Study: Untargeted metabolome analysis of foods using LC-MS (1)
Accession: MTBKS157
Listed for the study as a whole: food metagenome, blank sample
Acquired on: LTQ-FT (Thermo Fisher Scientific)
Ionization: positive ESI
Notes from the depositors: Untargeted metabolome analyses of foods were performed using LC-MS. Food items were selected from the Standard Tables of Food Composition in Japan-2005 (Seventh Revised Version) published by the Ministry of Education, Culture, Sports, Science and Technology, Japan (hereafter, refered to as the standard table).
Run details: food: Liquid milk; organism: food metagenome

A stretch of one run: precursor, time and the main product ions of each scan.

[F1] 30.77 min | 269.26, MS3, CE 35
121.002 11
149.228 17
167.893 10
185.319 30
212.147 301
213.146 999
253.295 67

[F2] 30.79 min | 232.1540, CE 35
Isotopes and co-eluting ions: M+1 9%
84.867 490
144.023 31
172.980 999
190.985 61
215.120 10

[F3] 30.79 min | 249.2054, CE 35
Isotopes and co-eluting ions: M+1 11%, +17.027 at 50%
117.068 51
158.841 39
172.984 999
175.104 52
191.091 43
192.099 15
203.216 57
217.267 14
220.012 16
226.160 21
231.085 240

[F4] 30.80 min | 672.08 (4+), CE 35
526.713 119
599.283 198
1870.491 148
1874.548 187
1879.722 322
1920.936 743
1936.034 122
1944.286 239
1951.538 115
1961.459 161
1962.964 476
1964.194 477
1970.119 999
1972.050 95
1974.922 99
1980.051 363
1987.275 110
1988.905 347

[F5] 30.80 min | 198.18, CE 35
66.971 115
68.993 154
80.916 448
92.922 297
94.860 423
97.074 984
100.113 518
107.006 297
111.046 232
113.864 206
121.055 368
124.008 172
124.866 119
139.169 139
140.847 109
156.981 520
163.002 999
180.026 186

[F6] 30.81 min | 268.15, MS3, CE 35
184.167 28
212.053 999
252.146 90

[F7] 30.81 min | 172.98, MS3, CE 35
71.049 13
84.928 999

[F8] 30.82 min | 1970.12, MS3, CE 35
1804.653 135
1822.004 728
1850.270 654
1890.950 572
1898.541 163
1907.852 465
1917.647 187
1925.045 310
1933.671 155
1940.021 499
1941.771 752
1944.027 191
1944.954 160
1952.820 192
1954.031 295
1956.666 735
1958.859 161
1963.637 999

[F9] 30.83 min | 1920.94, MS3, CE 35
1755.873 205
1779.800 167
1803.332 407
1837.899 321
1864.572 148
1868.931 607
1881.170 156
1881.977 999
1886.023 371
1888.086 626
1889.635 293
1892.070 818
1895.603 198
1898.670 903
1903.646 428
1910.354 450
1914.897 224
1917.108 470

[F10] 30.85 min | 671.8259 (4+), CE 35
526.514 954
599.362 859
701.638 393
1781.103 204
1920.023 634
1928.750 437
1950.091 177
1953.608 184
1954.456 254
1964.813 437
1971.912 560
1977.294 148
1978.592 699
1983.748 250
1984.704 256
1993.137 227
1994.738 999
1997.981 203

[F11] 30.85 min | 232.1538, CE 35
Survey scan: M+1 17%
70.970 12
84.906 508
98.999 11
144.000 13
154.001 11
155.018 28
168.987 14
172.970 999
190.988 98
200.833 10
204.146 10
208.876 16

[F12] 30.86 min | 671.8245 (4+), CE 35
526.500 603
527.194 286
599.202 999
701.769 720
1822.993 347
1907.649 380
1921.823 454
1926.676 404
1946.748 382
1958.326 808
1961.345 429
1963.380 395
1966.983 707
1986.989 482
1990.980 495
1994.059 803
1995.513 601
1996.710 956

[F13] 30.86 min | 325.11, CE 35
162.993 16
166.943 14
184.141 15
191.221 10
212.942 20
223.206 15
229.009 18
235.032 14
239.243 11
253.192 14
267.064 11
268.165 599
269.220 999
289.001 70
292.321 29
297.281 14
308.026 22

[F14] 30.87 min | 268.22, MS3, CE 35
212.086 999
224.100 13
252.182 66

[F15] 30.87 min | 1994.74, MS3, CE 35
1807.427 66
1810.744 91
1886.935 70
1898.056 74
1935.929 78
1942.241 69
1948.176 99
1956.507 221
1959.437 548
1962.683 66
1963.461 201
1969.672 117
1978.866 119
1984.555 158
1986.459 88
1989.706 277
1990.939 999
1992.485 188

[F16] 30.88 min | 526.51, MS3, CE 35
366.220 139
430.831 61
432.755 51
486.094 999
487.455 87
488.134 54
491.288 156
515.248 317

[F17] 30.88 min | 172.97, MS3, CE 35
84.832 999

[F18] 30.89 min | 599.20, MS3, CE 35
251.606 91
274.212 29
332.787 33
526.434 999
527.656 13
528.880 103
530.135 20

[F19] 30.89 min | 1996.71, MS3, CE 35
1817.347 127
1886.458 117
1907.445 207
1927.099 241
1936.142 260
1937.003 112
1951.640 107
1954.581 859
1977.605 857
1978.815 999
1980.124 126
1983.524 539
1986.569 251
1990.112 549
1991.143 278
1991.883 469
1994.133 528
1995.096 113

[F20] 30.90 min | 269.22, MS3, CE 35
139.780 32
212.145 213
213.120 999
253.341 16

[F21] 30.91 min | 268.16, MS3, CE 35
120.790 98
212.136 999
213.333 375

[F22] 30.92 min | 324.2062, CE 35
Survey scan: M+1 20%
201.158 16
212.121 53
240.196 11
268.165 999
293.277 23
306.063 25

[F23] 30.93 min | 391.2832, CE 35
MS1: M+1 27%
116.851 79
149.049 454
150.020 254
168.116 113
259.102 999
261.848 104
278.997 149
280.193 151
342.964 183
375.287 613

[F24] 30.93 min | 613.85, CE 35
369.308 214
492.771 426
596.046 999
611.033 365

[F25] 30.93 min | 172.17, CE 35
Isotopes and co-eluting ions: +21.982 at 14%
89.116 73
130.870 999
151.826 241
154.138 483
155.134 89

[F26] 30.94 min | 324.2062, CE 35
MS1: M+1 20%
162.958 11
191.177 11
201.105 12
212.073 16
213.027 44
229.197 27
258.856 18
269.264 999
271.069 17
280.143 20
289.110 49
306.960 56
308.248 13

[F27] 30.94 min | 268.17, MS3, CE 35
117.034 12
212.062 999
252.172 54

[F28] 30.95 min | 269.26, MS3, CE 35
150.185 14
211.930 277
213.096 999

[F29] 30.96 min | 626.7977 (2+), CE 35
353.666 336
385.236 981
466.247 453
512.454 561
513.449 320
611.350 999
642.700 654
723.353 333
740.455 507
741.611 480
770.294 467
833.047 333
851.600 227
868.939 749
1043.394 905
1060.329 214
1078.382 704

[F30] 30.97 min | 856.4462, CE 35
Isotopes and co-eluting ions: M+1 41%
297.244 56
400.154 97
410.258 186
439.489 144
510.380 358
552.098 210
581.009 92
595.497 219
605.632 148
617.565 135
623.244 390
623.853 256
714.485 918
739.861 194
745.831 532
751.498 999
821.909 565
837.638 102

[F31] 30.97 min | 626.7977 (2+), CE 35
385.411 671
386.342 59
456.547 83
482.662 59
483.336 115
507.049 102
513.071 137
530.934 54
607.079 100
608.944 152
611.154 59
643.075 156
740.552 124
787.893 193
851.994 314
868.413 999
1078.545 327
1079.570 88

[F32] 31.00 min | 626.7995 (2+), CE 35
227.342 74
339.340 74
385.280 607
442.716 136
513.538 162
561.549 197
594.506 197
595.463 201
613.035 222
617.055 182
642.275 108
740.337 371
753.676 108
791.751 128
851.265 74
868.308 999
869.307 222
1078.396 509

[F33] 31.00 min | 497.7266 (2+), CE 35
244.976 39
245.868 74
325.717 62
326.392 999
338.082 87
339.297 74
344.128 96
422.541 68
453.872 30
466.862 79
479.422 43
480.297 135
488.942 84
554.547 97
593.806 70
651.375 948
652.499 193
674.321 33

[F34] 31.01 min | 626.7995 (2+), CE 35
385.421 881
386.507 140
513.591 522
531.146 163
578.680 827
611.376 483
616.411 417
618.154 312
621.099 293
642.535 201
740.434 784
741.416 539
851.621 368
852.514 212
868.307 999
869.462 552
1078.528 650
1079.464 340

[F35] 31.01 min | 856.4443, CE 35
481.295 162
489.337 449
510.514 999
546.008 198
595.074 253
623.427 728
699.883 579
751.440 272
820.688 668
839.714 198

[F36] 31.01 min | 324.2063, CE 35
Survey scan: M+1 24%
163.062 34
213.232 69
259.029 53
268.206 187
269.270 999
289.148 156
297.299 36
306.807 70

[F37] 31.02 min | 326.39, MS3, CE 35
156.810 538
244.762 999
298.498 354
317.369 815

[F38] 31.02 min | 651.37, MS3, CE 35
225.919 55
264.649 51
314.540 39
331.439 90
356.097 58
428.433 101
432.237 90
453.409 169
470.341 210
488.237 260
501.137 132
547.421 32
554.384 241
603.213 100
604.254 241
621.366 113
634.146 999

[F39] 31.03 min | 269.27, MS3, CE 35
211.891 94
213.140 999
225.222 19
226.187 12
253.305 135

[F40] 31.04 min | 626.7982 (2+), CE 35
208.441 82
288.260 69
368.426 133
385.516 999
386.696 110
484.507 102
513.480 140
570.015 216
578.330 254
587.740 151
598.061 170
611.355 146
642.535 230
740.485 589
851.260 141
868.229 461
883.568 205
1078.398 562

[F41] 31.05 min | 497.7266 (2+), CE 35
190.340 126
244.933 73
280.118 45
298.087 65
326.131 999
326.850 92
407.782 44
467.280 79
468.184 115
479.742 69
548.803 86
573.080 45
595.610 51
623.753 49
651.485 868
652.608 164
750.698 61
795.568 73

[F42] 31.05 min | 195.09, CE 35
88.922 106
109.870 25
133.061 198
138.055 999
151.106 45
177.228 23

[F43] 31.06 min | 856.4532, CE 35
379.228 110
507.194 322
510.451 932
595.703 186
623.274 431
706.406 228
709.158 670
714.497 999
734.145 110
751.586 582
838.382 101

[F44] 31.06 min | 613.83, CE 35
485.169 201
487.085 612
508.172 118
568.413 111
575.576 999
595.639 687
599.404 277

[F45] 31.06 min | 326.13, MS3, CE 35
185.141 501
235.620 999
297.268 266
300.674 239
317.249 834

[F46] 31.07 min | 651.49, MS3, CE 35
338.273 311
410.461 210
450.086 84
470.640 133
471.473 287
488.465 999
598.061 98
615.605 859
633.625 419
634.625 571

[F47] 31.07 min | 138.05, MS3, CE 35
109.893 999

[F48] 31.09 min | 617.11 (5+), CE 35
512.280 121
516.834 500
633.004 102
732.182 204
767.798 493
774.759 372
1900.779 177
1914.546 325
1919.379 145
1940.884 241
1945.078 165
1947.835 102
1953.597 784
1958.954 709
1975.669 161
1979.830 113
1985.003 170
1994.899 999

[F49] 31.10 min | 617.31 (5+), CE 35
517.045 178
767.659 122
774.760 170
1887.446 55
1936.781 69
1940.485 115
1943.426 67
1947.917 73
1967.577 999
1970.996 210
1979.265 57
1983.757 161
1987.894 66
1988.929 93
1990.173 146
1995.173 67
1997.791 204
1999.643 335

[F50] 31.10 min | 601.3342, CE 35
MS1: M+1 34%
213.166 85
310.165 121
407.359 999
457.959 20
504.375 41
535.000 19
553.771 37
565.150 13
576.750 24
581.040 41
583.574 18
587.492 13
592.221 14

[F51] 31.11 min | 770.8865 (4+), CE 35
632.940 337
909.506 260
1906.249 303
1916.914 96
1920.738 131
1928.828 378
1955.803 185
1959.694 152
1973.928 148
1975.592 164
1978.346 116
1984.693 430
1985.467 248
1990.454 395
1993.971 113
1995.587 325
1996.824 999
1997.432 103

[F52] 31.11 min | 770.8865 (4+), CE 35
633.043 90
909.200 81
1848.345 79
1906.424 63
1918.076 169
1941.297 75
1952.179 62
1953.331 89
1957.718 95
1969.634 135
1976.606 217
1980.024 87
1986.366 594
1988.593 64
1990.189 999
1993.549 88
1997.967 74
1999.104 62

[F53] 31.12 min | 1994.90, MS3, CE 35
1837.438 94
1854.913 100
1937.234 999
1955.342 139
1963.256 327
1964.415 468
1965.168 111
1965.983 127
1968.535 551
1969.369 219
1974.443 130
1976.084 360
1979.558 287
1981.872 100
1985.154 89
1985.893 103
1987.970 278
1991.121 188

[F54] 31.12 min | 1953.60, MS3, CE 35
1675.688 387
1784.820 522
1805.722 363
1880.184 443
1887.075 172
1900.016 353
1907.250 181
1910.275 174
1911.813 539
1914.464 172
1922.104 141
1931.563 434
1940.133 244
1943.195 452
1946.291 999
1947.555 270
1949.354 148
1951.274 225

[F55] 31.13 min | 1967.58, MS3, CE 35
1858.164 242
1860.215 209
1866.279 135
1880.043 246
1892.243 999
1895.324 120
1900.612 107
1907.259 186
1915.522 135
1929.837 168
1937.172 248
1937.852 441
1940.965 123
1951.645 253
1954.127 295
1959.457 132
1960.868 133
1962.222 575

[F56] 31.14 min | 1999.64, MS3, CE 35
1754.602 236
1857.650 308
1887.705 826
1898.353 723
1929.119 436
1933.303 307
1938.463 294
1949.744 270
1959.411 267
1962.380 277
1968.177 241
1972.335 234
1974.530 400
1983.730 647
1990.155 557
1992.102 999
1995.297 439
1997.510 337

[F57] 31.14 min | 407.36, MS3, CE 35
115.997 61
126.145 23
200.552 27
213.084 902
292.486 122
310.220 999
351.513 16

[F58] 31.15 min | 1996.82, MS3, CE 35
1844.984 235
1897.548 329
1928.993 208
1941.435 101
1943.368 109
1946.056 212
1951.613 999
1952.855 484
1960.712 191
1963.925 146
1971.205 108
1976.305 156
1978.195 866
1980.785 370
1983.820 271
1991.521 260
1993.465 121
1994.756 142

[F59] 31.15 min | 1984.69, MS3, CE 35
1850.345 148
1852.124 280
1885.385 105
1896.102 122
1898.155 98
1923.954 999
1930.861 217
1941.788 198
1946.641 249
1950.561 140
1951.274 150
1951.985 441
1954.579 187
1957.865 569
1969.396 218
1979.636 266
1981.327 397
1983.120 133

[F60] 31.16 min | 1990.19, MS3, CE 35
1878.569 197
1883.449 99
1911.976 233
1920.221 166
1933.171 86
1954.965 193
1965.803 118
1967.061 288
1968.028 448
1973.305 424
1975.294 308
1976.713 705
1980.628 919
1981.267 108
1982.946 148
1986.075 204
1986.859 999
1987.607 281
